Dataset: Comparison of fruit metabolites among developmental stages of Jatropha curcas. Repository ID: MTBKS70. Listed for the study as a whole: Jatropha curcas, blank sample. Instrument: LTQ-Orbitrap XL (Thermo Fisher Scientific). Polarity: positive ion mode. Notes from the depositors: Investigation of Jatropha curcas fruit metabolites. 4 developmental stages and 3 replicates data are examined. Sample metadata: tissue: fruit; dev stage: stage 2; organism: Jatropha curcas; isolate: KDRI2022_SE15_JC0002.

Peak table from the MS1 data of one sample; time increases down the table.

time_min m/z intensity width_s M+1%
15.17 177.034 4.9e5 11 -
15.17 247.129 3.1e5 7 -
15.17 279.134 2.9e5 11 19
15.17 346.197 2.1e5 7 -
15.17 332.218 1.9e5 9 14
15.17 298.149 1.1e5 9 -
15.17 385.113 7.9e4 9 -
15.17 243.134 6.7e4 11 -
15.17 411.951 6.4e4 37 -
15.20 306.166 1.9e5 8 -
15.20 545.943 9.5e4 32 -
15.20 146.117 8.5e4 9 -
15.24 242.084 1.7e5 9 -
15.24 223.108 1.7e5 8 -
15.24 504.230 1.2e5 9 -
15.24 102.013 7.6e4 227 -
15.24 374.203 7.4e4 9 -
15.27 333.081 1.2e5 8 -
15.27 344.181 1.2e5 15 -
15.27 318.166 1.2e5 9 -
15.27 206.531 8.2e4 8 -
15.27 158.117 8.2e4 9 -
15.27 317.182 6.5e4 10 -
15.30 816.219 1.6e5 11 30
15.30 637.139 1.4e5 11 37
15.30 245.065 1.4e5 8 -
15.30 799.192 1.0e5 10 40
15.30 235.176 6.3e4 19 -
15.30 361.171 6.3e4 11 -
15.33 485.092 3.6e5 10 17
15.33 281.149 2.7e5 10 18
15.33 467.081 1.3e5 11 26
15.33 619.129 6.4e4 15 -
15.33 727.019 6.4e4 8 -
15.36 347.192 1.2e5 9 -
15.39 121.122 6.4e5 45 -
15.39 377.071 1.6e5 13 15
15.39 288.191 1.4e5 7 -
15.39 360.132 1.3e5 9 -
15.39 392.155 6.7e4 7 -
